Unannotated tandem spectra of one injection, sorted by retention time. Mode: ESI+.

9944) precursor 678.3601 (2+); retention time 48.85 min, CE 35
<mz>596.075 865.560 621.430 735.415 491.269 866.626 550.375 1091.620 806.540 622.566 546.524 581.850 1092.673 736.543 492.340 551.380 1190.653 669.640 326.267 596.919 582.505 1191.579 807.526 946.605</mz>
<intensity>100.0 29.2 21.5 19.5 14.0 11.7 8.8 7.6 6.8 5.7 4.4 3.9 3.8 3.7 2.4 2.3 2.3 2.2 2.0 1.8 1.8 1.6 1.5 1.0</intensity>

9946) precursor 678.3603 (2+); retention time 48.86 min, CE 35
<mz>595.880 865.530 621.481 735.393 491.304 1091.583 550.389 806.408 546.314 581.896 1190.647 326.184 655.502 669.637 570.428 905.398 873.544</mz>
<intensity>100.0 45.2 28.6 21.6 18.2 12.9 9.5 9.0 6.0 5.6 4.6 1.9 1.6 1.4 1.3 1.1 1.0</intensity>

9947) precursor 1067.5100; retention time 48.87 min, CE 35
<mz>1050.136 1032.554 1010.561 966.690 993.434 865.011 512.183 889.082 1029.303 742.422 822.245 1048.681 907.811 940.314 894.672 696.100 597.268 446.519 465.270 923.669 654.349 521.064 463.471 1036.533 1038.870 836.857 691.236 619.381 564.074 970.981 969.617 720.482 610.973 777.616 725.141 728.427</mz>
<intensity>100.0 31.7 25.2 22.9 21.8 21.0 20.6 19.5 19.3 18.9 16.3 14.4 14.1 13.8 13.1 13.0 12.8 10.8 10.8 10.7 9.5 8.8 8.0 7.0 7.0 6.9 6.9 5.8 5.8 5.0 4.7 4.2 4.2 4.2 4.2 3.5</intensity>

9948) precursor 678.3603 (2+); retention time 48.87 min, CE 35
<mz>596.052 865.526 621.441 735.461 491.313 866.573 550.370 1091.639 582.074 806.422 736.479 546.556 622.518 1092.621 1190.671 326.275 669.634 492.278 807.512 551.377 597.025 265.202 1191.702 587.269</mz>
<intensity>100.0 26.2 20.2 15.7 14.8 10.0 8.6 8.1 7.6 6.3 5.1 5.1 4.8 4.7 3.6 2.6 2.4 2.1 2.1 1.4 1.4 1.1 1.0 1.0</intensity>

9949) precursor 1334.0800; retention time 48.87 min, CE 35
<mz>1315.405 1312.911 1316.264 1152.832 1310.984 1064.876 1294.738 870.523 1068.278 1184.410 689.564 570.658 808.970 873.036 897.733 1289.423 1151.300 1151.994 1304.819 1115.677 510.480 1319.008 884.353 1176.098 1182.025 1218.863 1089.636 1205.451 731.054 1227.776 1237.073 1046.761 786.541 639.279 1124.545 1314.616</mz>
<intensity>100.0 39.8 31.9 24.8 13.6 10.1 8.6 8.3 7.7 7.0 6.8 6.0 6.0 5.9 5.8 5.8 4.7 4.6 4.5 4.1 4.0 3.9 3.9 3.8 3.4 3.4 3.2 3.1 2.8 2.7 2.7 2.6 2.5 2.4 2.4 2.2</intensity>

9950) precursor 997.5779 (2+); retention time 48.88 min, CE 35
<mz>939.257 1151.768 882.496 883.105 1553.808 1460.941 1994.512 1554.908 843.446 1094.681 898.622 1252.776 1983.527 1152.850 900.468 1264.877 1096.544 742.461 1940.897 859.757 1461.990 1954.503 899.740 1095.714 930.848 1253.741 826.417 924.950 534.317 730.928 1266.006 844.529 1097.770 730.241 868.537 731.587</mz>
<intensity>100.0 44.5 41.2 39.7 24.8 23.0 22.7 19.8 19.5 19.2 18.2 14.5 13.7 13.6 13.5 13.2 13.0 12.2 10.8 10.7 10.7 10.6 8.0 7.8 7.3 6.8 6.4 6.0 5.9 5.6 5.6 5.6 5.3 4.9 4.7 4.7</intensity>

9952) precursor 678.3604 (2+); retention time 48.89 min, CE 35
<mz>596.086 865.563 621.413 491.350 735.415 866.586 550.410 806.477 582.048 1091.601 622.496 1092.594 736.399 546.288 1190.644 597.160 492.324 1191.600 807.421 546.920 551.473 669.389 326.230</mz>
<intensity>100.0 29.2 20.9 15.6 14.3 11.1 8.1 7.7 6.6 6.2 5.0 4.2 4.0 2.9 2.9 2.9 2.9 2.4 2.1 2.1 2.0 1.6 1.5</intensity>

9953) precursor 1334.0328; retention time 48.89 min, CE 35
<mz>1305.213 1278.850 1184.147 1315.639 1270.751 1062.141 1240.525 1203.831 1148.796 1206.074 1316.485 898.901 744.446 1253.858 1136.895 1105.414 783.280 825.855 1196.401 822.301 1205.089 1123.773 1076.630 1122.432 799.630 1203.017 1022.456 1314.778 834.995 1248.997 695.494 687.572 630.269 734.015 1283.469</mz>
<intensity>100.0 48.8 41.3 35.5 34.9 28.2 19.7 16.2 16.1 15.6 15.0 14.1 10.8 10.1 10.1 9.8 8.0 8.0 7.6 7.1 6.8 6.8 6.2 5.5 5.0 4.8 4.6 4.4 4.3 4.3 4.3 3.9 3.6 3.2 2.9</intensity>

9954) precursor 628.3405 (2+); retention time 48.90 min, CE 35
<mz>781.465 475.273 782.514 1106.584 653.423 603.308 554.045 1107.558 476.356 654.515 604.331 1007.581 540.366 1008.566 716.409 783.556 1057.683</mz>
<intensity>100.0 49.8 39.5 20.5 15.2 14.8 13.6 13.4 11.5 6.0 4.0 3.5 3.2 2.7 2.1 1.3 1.1</intensity>

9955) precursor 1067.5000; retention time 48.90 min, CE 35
<mz>925.370 1048.691 320.963</mz>
<intensity>100.0 86.8 33.3</intensity>

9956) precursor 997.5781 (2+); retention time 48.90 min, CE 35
<mz>939.302 882.787 1983.510 1151.756 1936.895 1461.005 1953.101 1982.122 1553.866 1152.812 843.438 1554.946 1094.725 1985.033 898.659 1461.948 1252.717 900.575 1264.796 1095.830 1901.626 730.451 742.453 731.329 859.893 925.296 1096.607 534.276 844.512 1265.823 899.908 874.270 1253.764 850.648 826.599 901.413</mz>
<intensity>100.0 79.4 53.2 39.0 30.0 27.4 26.5 23.8 19.9 18.6 18.2 17.5 16.9 16.7 16.6 14.5 13.7 12.7 12.7 12.0 9.7 8.8 8.7 8.0 7.4 7.3 6.5 6.2 6.0 5.9 5.8 5.1 4.9 4.3 4.3 4.0</intensity>

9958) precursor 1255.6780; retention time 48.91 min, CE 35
<mz>1057.537 781.543 1106.639 583.429 908.624 1007.493 682.562 1237.668 603.308 753.370 764.147 455.308</mz>
<intensity>100.0 24.1 23.6 4.0 3.5 2.4 2.3 2.3 1.3 1.2 1.1 1.0</intensity>

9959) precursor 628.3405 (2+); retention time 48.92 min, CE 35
<mz>781.479 475.272 782.505 1106.544 653.478 603.341 553.987 1107.676 476.313 1007.502 654.582 604.382 1008.553 716.317 540.303 783.540</mz>
<intensity>100.0 46.1 33.2 22.2 14.3 14.1 11.5 11.4 8.6 4.6 4.2 3.0 2.3 2.2 1.2 1.1</intensity>

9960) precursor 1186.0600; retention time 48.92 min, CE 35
<mz>1039.339 1135.917 1170.079 1157.739 1168.588 1167.933 1136.689 1151.424 1020.617 964.949 691.983 616.972 1160.948 550.375 1139.832 1154.087 734.467 425.746 548.024 1138.518 507.215 1171.796 1094.851 1096.002 947.670 817.149 1072.982 496.136 567.309 959.884 781.816 472.144 889.547 921.562 1152.062 1070.779</mz>
<intensity>100.0 90.2 87.8 74.4 71.9 66.7 63.2 61.8 43.4 33.0 31.7 27.9 27.3 20.4 20.3 16.5 15.8 14.1 13.5 13.4 13.3 12.6 12.4 12.1 11.4 11.1 11.1 11.0 10.5 8.6 8.0 7.4 7.4 6.9 6.5 6.3</intensity>

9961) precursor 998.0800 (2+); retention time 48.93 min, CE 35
<mz>939.299 882.783 1960.647 1151.787 1460.966 1094.831 1553.903 843.480 898.653 1152.771 1462.049 1252.770 1555.013 1978.027 1946.783 1264.924 900.599 1096.695 742.356 534.328 1095.887 899.927 441.368 1097.669 930.528 731.164 1265.998 844.521 1590.045 859.535 825.732 860.170 1309.813 1934.910 795.640 1928.748</mz>
<intensity>100.0 72.9 44.8 42.5 28.0 25.0 24.2 23.4 19.0 16.4 15.7 15.6 15.3 15.0 12.5 12.1 10.4 9.0 8.3 7.9 7.3 6.7 6.7 6.6 6.1 6.1 6.1 5.6 5.6 5.5 5.5 4.9 4.8 4.7 4.6 4.6</intensity>

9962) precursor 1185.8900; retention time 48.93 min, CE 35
<mz>1167.733 905.279 731.330 1144.671 1151.284 1152.126 954.904 735.100 1159.910 519.446 1048.438 1111.652 410.187 1157.625 1027.443 1168.881 954.096 838.823 1012.551 1083.573 1046.152 1061.326 944.678 921.607 923.553 1098.765 1040.440 1074.536 610.190 1100.489 906.425 946.249 617.682 1160.511 1034.423 546.193</mz>
<intensity>100.0 49.2 46.5 44.0 43.2 35.4 32.8 31.5 30.4 30.2 29.1 25.5 23.8 23.0 22.7 22.3 21.7 21.4 21.4 20.6 19.6 19.3 18.8 18.1 17.9 17.8 17.8 17.2 16.9 16.5 16.0 15.5 14.9 13.9 13.5 13.5</intensity>

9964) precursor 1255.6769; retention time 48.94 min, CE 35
<mz>1057.572 781.516 1106.575 583.446 908.493 682.593 1007.554 1237.536 753.548 764.481 809.664</mz>
<intensity>100.0 26.1 23.5 4.3 3.0 2.9 2.6 1.9 1.8 1.4 1.2</intensity>

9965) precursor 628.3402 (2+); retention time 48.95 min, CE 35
<mz>781.499 475.267 782.508 1106.598 653.461 603.357 1107.623 554.021 476.306 1007.538 654.490 1008.644 604.462 540.272 716.256 1058.687 783.645</mz>
<intensity>100.0 44.1 36.6 23.5 13.4 12.3 12.2 10.0 8.7 5.4 4.0 2.8 2.6 2.5 1.4 1.2 1.1</intensity>

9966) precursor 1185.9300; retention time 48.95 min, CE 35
<mz>1159.985 1149.928 988.977 1110.313 742.517 1168.529 921.558 1161.211 1151.627 1167.485 1157.615 576.910 1150.542 574.492 625.243 1158.634 1169.480 1046.357 1134.833 1098.177 655.544 943.732 848.517 568.416 791.540 1141.549 958.675 1162.593 820.445 908.719 985.862 753.521 854.494 1082.779 674.710 1005.387</mz>
<intensity>100.0 43.7 21.3 20.9 19.5 16.7 15.5 13.2 12.4 12.1 10.1 9.4 9.0 6.4 5.9 5.7 5.4 5.1 4.8 4.7 4.5 4.5 4.1 4.1 3.9 3.3 3.2 3.0 3.0 3.0 2.7 2.6 2.5 2.5 2.3 2.2</intensity>

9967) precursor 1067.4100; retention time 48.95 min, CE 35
<mz>1048.630 1049.586 713.482 1040.523 952.478 858.464 422.053 577.274 726.480 927.461 964.842 841.419 806.771 980.479 742.346 912.282 788.342 950.583 693.154 966.931 725.500 935.424 539.255 840.573 551.496 702.261 735.298 743.123 740.459 1039.710 882.667 1023.748 627.395 570.041</mz>
<intensity>100.0 83.1 68.8 67.5 57.6 54.0 53.3 52.0 51.1 41.5 40.6 35.8 34.6 33.8 29.7 29.2 28.1 26.6 26.1 22.1 21.6 19.8 19.8 19.0 18.7 14.6 12.9 12.6 12.6 11.3 11.1 10.9 10.3 8.3</intensity>

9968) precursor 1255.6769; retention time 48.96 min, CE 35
<mz>1057.565 781.452 1058.530 1106.621 1107.707 782.609 583.413 682.485 908.576 1237.599 1007.603 753.511 584.442 1238.571 585.374 603.406</mz>
<intensity>100.0 28.1 27.3 23.3 7.9 5.6 4.6 3.7 2.8 2.3 2.1 1.3 1.2 1.2 1.1 1.0</intensity>

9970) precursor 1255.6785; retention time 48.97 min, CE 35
<mz>1057.555 781.546 1106.713 583.398 908.551 1237.599 682.547 1007.669 764.387 753.566 455.287 1238.423</mz>
<intensity>100.0 23.7 20.5 2.8 2.6 2.3 2.0 1.9 1.8 1.3 1.2 1.0</intensity>

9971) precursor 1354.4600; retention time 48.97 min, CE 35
<mz>1300.134 1336.029 1290.110 1302.853 1053.479 1239.334 1193.071 1326.923 1154.959 1240.053 1268.618 575.088 1263.701 1051.857 1338.062 382.220 453.436 676.751 851.686 1037.731 1099.767 715.167 1134.103 625.340 652.890 939.975 880.555 1289.281 1017.600 1325.941 700.778 1341.661</mz>
<intensity>100.0 76.8 72.3 64.9 63.2 50.5 34.8 33.3 31.9 23.7 23.2 20.3 20.3 16.5 14.3 13.1 12.6 12.4 12.1 11.1 10.9 9.4 9.2 9.1 8.8 8.0 7.7 7.4 6.4 6.0 5.7 4.4</intensity>

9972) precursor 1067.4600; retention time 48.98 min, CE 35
<mz>1043.959 917.529 1051.672 737.502 877.971 852.504 475.919 865.564 395.289 827.457 668.783 839.988 1044.759 744.111 740.343 628.527 910.133 1039.706 529.415 717.938 1040.807 1048.744 867.572 1031.609 778.435 767.487 969.690 759.764 899.830 898.613 1049.716 624.743 733.969 793.681 742.394 877.272</mz>
<intensity>100.0 58.3 50.4 44.2 33.1 30.7 28.2 24.2 24.1 22.5 21.7 21.7 21.4 20.9 20.5 20.3 20.2 19.0 18.6 18.2 18.2 18.0 16.7 16.3 16.0 15.8 15.1 14.3 13.6 13.1 12.7 12.2 11.9 11.8 11.8 11.2</intensity>

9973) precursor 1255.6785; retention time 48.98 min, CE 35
<mz>1057.565 1106.611 781.507 1058.646 1107.641 782.503 583.468 682.493 1007.582 908.515 1237.571 764.376 753.633 603.382</mz>
<intensity>100.0 26.5 25.1 23.1 6.0 5.6 4.0 3.4 2.9 2.5 1.8 1.8 1.6 1.2</intensity>

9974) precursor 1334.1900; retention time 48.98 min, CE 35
<mz>1315.517 1304.988 1278.589 1151.866 1232.733 1064.450 1195.990 1094.896 1237.970 1189.299 1275.351 1264.392 1256.402 1255.507 1290.441 1282.665 1306.146 1233.527 1095.725 1316.705 1251.990 1276.401 1301.347 1297.001 1020.682 1007.571 1012.575 673.157 1171.650 946.743 840.065 1279.729 1068.625 1134.540 742.379 1317.494</mz>
<intensity>100.0 41.5 23.0 12.5 6.9 6.6 6.6 5.0 5.0 4.7 4.4 4.3 4.1 4.1 4.1 4.0 3.8 3.7 3.7 3.6 3.4 3.4 3.0 3.0 3.0 2.9 2.8 2.8 2.7 2.6 2.6 2.5 2.2 2.1 2.1 2.1</intensity>

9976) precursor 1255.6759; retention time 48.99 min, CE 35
<mz>1057.584 781.484 1106.631 1058.576 1107.721 782.596 583.452 682.509 908.583 1007.600 1237.635 764.486 753.552 1238.687 603.325 455.344</mz>
<intensity>100.0 25.8 25.6 18.9 5.1 4.6 3.5 3.3 2.8 2.5 1.7 1.7 1.6 1.3 1.2 1.2</intensity>

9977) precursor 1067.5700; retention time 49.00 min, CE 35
<mz>1040.259 1043.803 937.734 956.809 855.711 996.078 1049.412 1045.490 895.918 968.530 1009.474 921.875 663.441 930.962 1025.089 933.979 925.249 993.728 821.447 902.904 1010.701 1050.713 613.503 808.004 629.651 761.536 1021.705 643.520 642.599 1034.842 1020.807 1022.853 1032.197 1016.709 696.273 992.953</mz>
<intensity>100.0 98.8 89.3 81.7 68.2 61.8 52.7 49.9 48.7 44.3 35.4 33.4 28.3 28.3 27.3 26.9 24.8 23.0 22.7 22.3 21.2 20.5 18.8 18.1 18.1 18.0 17.5 17.1 16.5 15.3 15.3 14.9 14.9 14.5 13.5 12.5</intensity>

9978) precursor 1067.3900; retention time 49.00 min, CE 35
<mz>1048.886 741.291 1030.266 740.214 951.161 805.393 954.546 881.343 1038.600 1049.729 326.084 1050.474 608.447 839.562 645.351 348.067 1031.456 935.283 685.541 936.446 970.567 984.041 509.427 700.687 887.756 442.524 960.701 506.094 899.635 686.807 786.545 969.186 779.450 901.554 896.692 555.762</mz>
<intensity>100.0 85.1 68.2 64.1 59.1 44.9 44.4 40.4 39.0 37.3 36.3 33.9 33.4 33.1 30.6 30.0 27.6 26.0 25.5 25.4 22.3 21.5 20.3 20.2 18.4 18.2 17.9 14.9 12.8 11.9 11.5 10.9 10.8 9.9 8.6 7.3</intensity>

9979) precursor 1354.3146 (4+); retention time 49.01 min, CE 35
<mz>1997.961 1984.225 1915.287 1946.067 1981.802 1983.467 1998.958 1994.971 1988.528 1799.967 1891.718 1974.829 1875.246 1972.150 1928.868 1996.453 1948.128 1965.486 1441.138 1905.587 1947.490 1578.601 1942.067 1105.451 1337.274 1561.332 1325.035 1865.212 1649.580 1637.873 1986.757 1330.135 1839.779 1273.374 1419.058 1917.356</mz>
<intensity>100.0 72.8 66.7 64.7 45.4 28.2 27.3 23.3 22.2 20.0 19.9 17.6 16.9 16.8 15.6 15.2 15.2 13.2 13.0 10.6 10.3 10.0 9.1 9.0 8.9 8.2 8.1 7.9 7.6 7.3 7.3 7.2 7.1 6.7 6.2 6.2</intensity>

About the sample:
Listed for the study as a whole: food metagenome, blank sample
Acquired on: LTQ-FT (Thermo Fisher Scientific)
This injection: food: Cheeses (processed); organism: food metagenome
Dataset: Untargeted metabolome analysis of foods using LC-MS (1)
